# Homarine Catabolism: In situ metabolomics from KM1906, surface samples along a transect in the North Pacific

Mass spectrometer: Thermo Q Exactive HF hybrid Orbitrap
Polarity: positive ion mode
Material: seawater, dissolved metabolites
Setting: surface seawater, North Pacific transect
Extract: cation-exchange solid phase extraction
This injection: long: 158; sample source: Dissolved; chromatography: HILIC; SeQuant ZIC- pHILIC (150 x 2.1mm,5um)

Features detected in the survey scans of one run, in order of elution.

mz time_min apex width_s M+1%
73.066 3.50 2.0e4 7 -
236.082 3.50 2.0e4 5 -
200.128 3.50 2.0e4 6 -
108.045 3.51 7.2e4 26 -
130.006 3.51 5.9e4 18 -
112.040 3.51 5.3e4 22 -
109.102 3.51 2.8e4 42 -
132.003 3.51 2.2e4 12 -
149.062 3.51 2.0e4 20 -
125.034 3.53 4.3e4 15 -
105.045 3.53 3.6e4 17 -
262.144 3.53 2.2e4 16 -
233.056 3.56 2.5e4 122 -
176.082 3.56 2.5e4 22 -
195.123 3.56 2.2e4 15 -
125.091 3.57 5.5e4 81 -
176.054 3.57 3.7e4 64 -
123.021 3.57 3.4e4 12 -
198.185 3.57 2.6e4 16 -
183.169 3.57 2.4e4 35 -
189.014 3.57 2.1e4 13 -
167.107 3.57 1.9e4 6 -
230.045 3.59 4.0e4 90 -
88.051 3.59 2.5e4 68 -
217.069 3.60 2.8e4 55 -
75.094 3.60 2.3e4 32 -
237.949 3.60 2.1e4 10 -
230.056 3.60 1.9e4 11 -
215.065 3.60 1.7e4 12 -
193.134 3.62 2.1e4 16 -
162.076 3.62 1.9e4 10 -
71.050 3.62 1.9e4 10 -
329.280 3.64 2.7e4 34 -
127.056 3.65 2.9e4 56 -
360.181 3.65 2.5e4 18 -
281.056 3.65 2.5e4 33 -
234.134 3.65 2.3e4 16 -
216.160 3.65 1.8e4 8 -
209.092 3.65 1.7e4 11 -
226.054 3.67 2.3e4 14 -
73.066 3.67 2.3e4 12 -
102.055 3.67 2.1e4 19 -
200.082 3.67 2.0e4 13 -
151.058 3.68 6.7e4 61 -
411.109 3.68 4.1e4 21 -
213.160 3.68 3.8e4 8 -
152.062 3.68 2.6e4 17 -
253.097 3.68 2.1e4 8 -
138.033 3.68 2.0e4 5 -
157.170 3.68 1.8e4 14 -
165.038 3.68 1.7e4 5 -
198.113 3.68 1.7e4 11 -
121.040 3.70 1.3e5 28 -
218.045 3.70 2.7e4 32 -
132.121 3.70 2.7e4 16 -
227.082 3.70 2.3e4 14 -
155.045 3.70 2.2e4 9 -
60.058 3.70 2.1e4 14 -
222.113 3.70 1.9e4 11 -
84.058 3.70 1.9e4 5 -
195.077 3.70 1.8e4 15 -
190.964 3.71 1.4e5 19 -
273.976 3.71 2.6e4 10 -
332.186 3.71 2.5e4 40 -
230.064 3.71 2.0e4 14 -
315.002 3.73 4.9e4 10 -
140.143 3.73 2.9e4 55 -
157.097 3.73 2.8e4 15 -
128.144 3.73 2.7e4 28 -
233.186 3.73 2.7e4 9 -
89.060 3.73 2.5e4 11 -
256.166 3.73 2.2e4 22 -
179.064 3.73 2.1e4 7 -
196.097 3.73 1.9e4 7 -
188.966 3.74 1.4e5 18 -
132.045 3.74 3.8e4 31 -
218.081 3.74 3.4e4 81 -
218.064 3.74 2.8e4 11 -
117.103 3.74 2.3e4 13 -
169.097 3.74 2.2e4 12 -
153.077 3.74 1.9e4 14 -
263.082 3.74 1.8e4 12 -
160.097 3.76 3.2e4 77 -
213.077 3.76 2.6e4 70 -
219.076 3.76 2.1e4 11 -
99.068 3.77 5.6e4 18 -
245.056 3.77 2.6e4 29 -
157.086 3.77 1.7e4 15 -
126.074 3.79 2.4e4 17 -
183.169 3.79 2.4e4 12 -
173.035 3.79 2.2e4 8 -
115.087 3.79 2.0e4 11 -
124.113 3.80 4.4e4 6 -
230.082 3.80 4.1e4 15 -
366.052 3.80 4.0e4 26 -
112.087 3.80 3.1e4 43 -
180.029 3.80 2.8e4 21 -
167.032 3.80 2.8e4 9 -
124.398 3.80 2.4e4 19 -
96.056 3.80 1.8e4 12 -
